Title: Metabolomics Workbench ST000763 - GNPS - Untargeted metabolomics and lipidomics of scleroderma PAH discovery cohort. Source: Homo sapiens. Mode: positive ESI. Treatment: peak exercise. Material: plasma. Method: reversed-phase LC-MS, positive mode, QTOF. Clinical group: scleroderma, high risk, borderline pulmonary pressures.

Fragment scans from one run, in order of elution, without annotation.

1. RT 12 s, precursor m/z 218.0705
54.9861 436 / 98.9716 10000 / 99.0105 330 / 139.9958 1974 / 158.0052 5889 /
158.9895 1025 / 159.0257 890 / 200.0148 424 / 200.0509 605 / 201.1027 667

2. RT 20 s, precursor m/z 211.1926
80.9706 1107 / 88.0728 1395 / 88.1092 10000 / 98.9800 9360 / 102.1201 574 /
126.0627 364 / 127.0521 1387 / 151.0680 615 / 151.0996 465 / 155.0408 1044 /
165.0583 347 / 169.0578 492 / 169.0959 1512 / 169.1083 439

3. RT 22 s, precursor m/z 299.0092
130.9408 356 / 135.0034 10000 / 135.0791 482 / 165.0722 390 / 186.9963 803 /
212.1296 590 / 217.0085 677 / 217.0811 1003 / 225.1024 542 / 239.1168 458 /
271.1396 800 / 299.0093 6206

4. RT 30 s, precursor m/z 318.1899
55.0205 1720 / 100.1123 640 / 113.0599 10000 / 301.1617 3425 / 318.1926 4739

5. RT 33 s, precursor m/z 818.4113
119.0856 1138 / 135.0806 311 / 281.1378 610 / 387.1797 2703 / 404.2059 1561 /
415.2108 10000 / 432.2374 4631 / 818.4086 2408

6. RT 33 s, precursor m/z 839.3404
425.1354 2876 / 453.1667 10000 / 839.3351 1832

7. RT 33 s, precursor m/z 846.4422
119.0857 1350 / 135.0805 584 / 281.1383 1255 / 295.1178 402 / 397.2013 426 /
415.2100 10000 / 432.2363 4595 / 846.4379 1707

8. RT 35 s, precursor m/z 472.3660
157.0974 1788 / 267.2119 1256 / 281.2402 1104 / 293.2567 2496 / 301.2131 2993 /
319.2307 1177 / 337.2347 3555 / 373.3165 1908 / 401.3043 4192 / 419.3151 4189 /
437.3265 10000 / 455.3151 2493 / 455.3345 6309 / 472.3614 3032

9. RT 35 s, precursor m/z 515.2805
55.0576 385 / 83.0868 1043 / 100.1134 10000 / 101.1158 3391 / 119.0860 4227 /
120.0892 1955 / 135.0804 877 / 136.0840 409 / 281.1377 649 / 282.1428 674 /
415.2112 2060 / 416.2154 8984 / 513.6820 443

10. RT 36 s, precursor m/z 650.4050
119.0856 381 / 219.1743 5439 / 235.1812 2094 / 236.1351 264 / 236.1837 1200 /
415.2107 1643 / 432.2360 174 / 437.1944 586 / 650.4020 10000

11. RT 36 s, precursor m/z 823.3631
409.1622 2206 / 437.1939 10000 / 823.3653 2969

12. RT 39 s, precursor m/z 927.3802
453.1582 718 / 513.1784 10000 / 867.3586 2112 / 927.3802 4792

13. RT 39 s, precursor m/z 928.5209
415.2103 486 / 513.1774 1731 / 514.1808 1837 / 514.3156 10000 / 868.3632 664

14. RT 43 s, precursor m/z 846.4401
119.0859 1190 / 135.0807 464 / 281.1390 1083 / 295.1179 304 / 397.2018 325 /
415.2108 10000 / 432.2373 3623 / 846.4406 1318

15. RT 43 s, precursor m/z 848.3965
119.0859 1680 / 120.0885 688 / 135.0801 418 / 281.1385 643 / 282.1422 470 /
415.2117 6943 / 416.2155 10000 / 417.2180 6289 / 432.2386 2524 / 433.2419 3811 /
434.2440 2450

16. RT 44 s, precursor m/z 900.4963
387.1931 301 / 415.2118 895 / 486.2963 6416 / 514.3145 10000 / 900.5027 1392

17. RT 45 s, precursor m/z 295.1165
84.0850 629 / 97.0281 936 / 105.0712 1245 / 127.0387 695 / 133.0661 10000 /
161.1014 609 / 165.0162 836 / 204.1088 587 / 212.1094 599 / 212.1386 798 /
249.2247 1136 / 277.1071 1353 / 277.2084 1165 / 277.2216 1165

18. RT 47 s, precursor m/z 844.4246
119.0861 1251 / 133.0663 563 / 135.0800 342 / 263.1291 1383 / 279.1235 2257 /
281.1399 515 / 395.1870 693 / 413.1946 7046 / 415.2118 10000 / 430.2228 3315 /
432.2368 2739 / 800.4564 444 / 844.4298 4585

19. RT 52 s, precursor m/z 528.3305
83.0873 164 / 100.1129 1426 / 119.0847 717 / 133.1001 275 / 135.0836 176 /
260.0058 179 / 281.1409 127 / 394.0814 294 / 415.2106 579 / 429.2253 1227 /
468.1310 739 / 472.1308 259 / 493.3879 291 / 528.3288 10000

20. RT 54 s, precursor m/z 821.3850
407.1835 9033 / 437.1936 10000 / 821.3867 4238

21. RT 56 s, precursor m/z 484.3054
83.0869 296 / 88.0773 446 / 88.1133 845 / 100.1133 3088 / 133.0640 912 /
251.1279 1220 / 385.2051 275 / 397.2021 161 / 403.3545 208 / 413.3432 185 /
431.3520 375 / 449.3606 277 / 467.3703 316 / 484.3044 10000

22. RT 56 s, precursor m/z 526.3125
83.0879 276 / 100.1138 1611 / 119.0843 615 / 249.1827 383 / 365.1382 371 /
397.1012 604 / 427.2119 1283 / 452.1673 310 / 453.1633 594 / 470.1214 643 /
473.3755 211 / 491.3685 795 / 509.3848 1439 / 526.3148 10000

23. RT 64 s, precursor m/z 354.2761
88.0756 458 / 88.1130 10000 / 98.9847 688 / 155.0466 337 / 211.1085 466 /
267.1715 1223 / 354.2741 2881

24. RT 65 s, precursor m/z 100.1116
53.0421 406 / 55.0574 10000 / 83.0873 8320 / 100.1139 6846

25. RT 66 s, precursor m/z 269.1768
57.0736 367 / 80.9743 572 / 82.9778 553 / 98.9848 9585 / 99.9891 340 /
100.9891 10000 / 155.0460 1042 / 156.0513 899 / 157.0512 2183 / 211.1074 451 /
212.1134 1088 / 213.1148 2930 / 269.1779 5571

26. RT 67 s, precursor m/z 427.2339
59.0642 2047 / 88.1135 355 / 100.1117 473 / 101.1185 190 / 119.0822 540 /
119.0914 137 / 133.0677 436 / 135.0836 220 / 183.1131 171 / 267.1542 721 /
367.1481 1587 / 367.1630 483 / 409.3236 127 / 427.2395 10000

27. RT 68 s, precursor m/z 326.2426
59.0630 4944 / 60.0650 1158 / 60.0826 1448 / 88.0775 464 / 88.1157 425 /
98.9848 10000 / 133.0661 621 / 155.0468 3862 / 211.1109 5181 / 233.1854 314 /
239.1391 318 / 267.1732 9609 / 309.2213 652 / 326.2423 9565

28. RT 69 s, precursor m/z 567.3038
233.0916 315 / 289.1530 4097 / 301.1421 10000 / 507.2520 331 / 508.2477 1210

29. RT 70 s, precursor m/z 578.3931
98.9837 734 / 155.0456 1162 / 184.0732 665 / 211.1091 2444 / 267.1716 10000 /
312.2303 6963 / 395.0961 659 / 451.1641 539 / 520.3398 1329 / 578.3954 1306

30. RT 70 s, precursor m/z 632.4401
100.1125 2134 / 211.1097 391 / 267.1721 1500 / 366.2775 10000

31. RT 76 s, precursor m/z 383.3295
59.0653 375 / 100.1117 358 / 119.0874 156 / 131.0825 205 / 133.0651 1345 /
151.0719 161 / 181.0578 128 / 187.1079 310 / 187.1469 130 / 201.0922 270 /
231.0991 623 / 249.1113 1403 / 325.2789 236 / 383.3300 10000

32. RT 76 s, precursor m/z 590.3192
104.1089 303 / 133.0854 131 / 146.9821 168 / 291.2299 312 / 447.2650 197 /
487.2279 131 / 530.1360 156 / 531.2454 4075 / 573.4009 1010 / 590.3176 10000

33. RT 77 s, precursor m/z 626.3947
104.1078 306 / 113.0965 428 / 184.0724 990 / 550.3333 782 / 564.3000 453 /
568.3369 10000 / 626.3959 3008

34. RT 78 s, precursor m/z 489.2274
59.0628 2389 / 119.0834 343 / 133.0635 510 / 134.0642 528 / 249.1073 428 /
250.1136 732 / 310.1682 337 / 392.3337 253 / 416.2091 632 / 431.1594 199 /
472.2650 312 / 472.2736 208 / 472.2878 1025 / 489.2268 10000

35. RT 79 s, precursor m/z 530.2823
83.0877 132 / 88.1134 176 / 100.1137 1868 / 103.0391 172 / 157.0503 131 /
203.1811 181 / 249.1136 145 / 269.2302 180 / 281.2481 223 / 317.2722 128 /
389.2693 3311 / 431.1737 457 / 479.1882 158 / 530.2825 10000

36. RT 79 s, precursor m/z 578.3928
184.0739 1175 / 502.3280 695 / 520.3394 10000 / 578.3892 1451

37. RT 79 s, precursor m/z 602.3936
184.0730 1062 / 526.3275 627 / 544.3409 10000 / 602.3930 1230

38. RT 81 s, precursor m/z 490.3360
88.0768 2161 / 88.1133 10000

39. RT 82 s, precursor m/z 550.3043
119.0858 3335 / 184.0737 4777 / 185.0754 3903 / 186.0809 1808 / 425.2124 2456 /
449.1563 2019 / 477.2060 1991 / 491.2691 5348 / 491.2870 1699 / 507.2379 1259 /
533.2115 1434 / 533.2497 10000 / 533.3780 1578 / 550.3033 4007

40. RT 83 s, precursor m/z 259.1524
69.0009 2292 / 91.0586 479 / 98.9762 3940 / 100.1088 753 / 129.0181 5859 /
130.0872 572 / 157.1045 629 / 158.0119 10000 / 185.0809 8433 / 199.1417 1062 /
259.1539 2220

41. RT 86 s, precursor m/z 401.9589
85.0271 6168 / 100.1167 1050 / 133.0638 1816 / 171.1121 1373 / 185.0778 3926 /
238.1537 3238 / 251.1216 4989 / 259.1535 4857 / 273.1003 2601 / 282.1362 1763 /
329.1567 10000 / 342.2581 2913 / 342.2808 2913 / 361.2117 997

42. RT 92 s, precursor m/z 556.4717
89.0609 1157 / 133.0858 2384 / 177.1120 1491 / 221.1375 377 / 283.1752 357 /
327.2009 522 / 371.2270 10000 / 391.3576 320 / 497.3413 472 / 498.3438 2958 /
503.4079 1048 / 521.4193 3778 / 539.4199 2906

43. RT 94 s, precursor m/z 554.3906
184.0732 1450 / 478.3286 845 / 496.3405 10000 / 554.3949 1317

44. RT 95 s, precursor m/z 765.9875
459.2489 2430 / 518.3207 10000 / 765.9897 2043

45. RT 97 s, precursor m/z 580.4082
184.0729 2979 / 504.3467 476 / 522.3544 10000 / 580.4069 1409

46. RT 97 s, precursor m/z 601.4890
89.0608 1575 / 133.0861 3288 / 134.0888 947 / 177.1125 2027 / 178.1154 585 /
221.1394 556 / 327.2032 420 / 371.2266 429 / 415.2543 6943 / 416.2591 10000 /
438.2084 502 / 460.2490 695 / 519.3253 2431 / 584.4481 2868

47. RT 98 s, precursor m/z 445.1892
141.0687 231 / 147.1138 405 / 205.0466 319 / 223.0528 1256 / 241.0587 195 /
257.0316 402 / 271.2038 459 / 279.1149 1210 / 333.0476 203 / 333.0679 330 /
335.1706 229 / 359.1171 158 / 389.1257 1965 / 445.1880 10000

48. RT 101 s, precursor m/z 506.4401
83.0868 200 / 100.1127 1418 / 239.1470 199 / 365.2715 96 / 407.2553 210 /
407.3295 173 / 433.1562 310 / 446.2018 136 / 461.1828 895 / 470.4018 121 /
489.2138 107 / 489.2471 111 / 489.3653 185 / 506.4410 10000

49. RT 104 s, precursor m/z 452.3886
89.0604 154 / 100.1139 612 / 133.0845 253 / 177.1081 164 / 239.1486 1868 /
279.2303 630 / 353.3094 171 / 381.3209 142 / 389.3419 1068 / 399.3261 810 /
407.3404 437 / 417.3341 1407 / 435.3547 397 / 452.3944 10000

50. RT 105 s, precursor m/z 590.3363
100.1129 439 / 165.0304 325 / 183.0419 810 / 229.0019 2457 / 379.1059 759 /
435.1694 10000 / 491.2313 4419 / 590.3350 7568

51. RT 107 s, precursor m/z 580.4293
184.0730 1163 / 504.3449 762 / 522.3562 10000

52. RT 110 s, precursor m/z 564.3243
100.1134 1633 / 216.1742 248 / 220.1246 834 / 223.1502 457 / 235.1481 4260 /
237.1630 901 / 313.1342 746 / 331.1451 2252 / 339.2494 576 / 340.2533 538 /
413.1982 214 / 465.2173 1968 / 547.2618 470 / 564.3232 10000

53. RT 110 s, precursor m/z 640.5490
83.0866 125 / 100.1133 1976 / 127.1113 141 / 281.2454 222 / 299.2591 152 /
317.2643 211 / 355.2166 110 / 541.4411 163 / 562.3677 109 / 577.4795 500 /
580.3269 159 / 580.3987 277 / 605.4373 182 / 640.5484 10000

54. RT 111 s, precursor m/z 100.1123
53.0422 420 / 55.0579 10000 / 83.0876 7324 / 100.1143 5977

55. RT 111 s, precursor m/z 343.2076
100.1115 1122 / 105.0393 541 / 139.0024 10000 / 157.0135 8525 / 163.0766 1769 /
213.0729 963 / 213.0843 867 / 213.0983 385 / 225.0845 792 / 256.1753 1056 /
269.1364 3047 / 302.0768 688

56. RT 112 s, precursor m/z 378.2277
100.1116 800 / 201.0473 703 / 256.9633 577 / 279.0932 5962 / 319.1944 10000 /
320.1906 622 / 320.2093 340

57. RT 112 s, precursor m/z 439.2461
135.0799 339 / 207.1021 313 / 319.1949 10000 / 379.2145 1650 / 439.2457 3618

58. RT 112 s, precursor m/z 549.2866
59.0621 1077 / 119.0844 918 / 120.0889 464 / 184.0732 875 / 235.1508 226 /
263.1194 205 / 308.1218 230 / 412.1834 354 / 437.2014 401 / 490.2457 441 /
531.3383 212 / 531.3737 316 / 532.2787 4465 / 549.2877 10000

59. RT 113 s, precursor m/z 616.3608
89.0612 223 / 100.1140 729 / 119.0853 392 / 133.0854 583 / 177.1138 205 /
415.2512 688 / 416.2592 1130 / 417.2581 1153 / 498.1554 239 / 517.2565 1656 /
534.3363 247 / 557.1623 2636 / 599.4562 340 / 616.3611 10000

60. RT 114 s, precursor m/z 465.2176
119.0858 792 / 195.0408 1486 / 197.0697 812 / 213.0540 1333 / 220.1266 3704 /
235.1472 10000 / 237.1653 1921 / 259.0114 3110 / 281.1117 908 / 331.1444 5688 /
447.3477 835 / 448.2287 1114 / 448.3597 1210 / 465.2151 1921
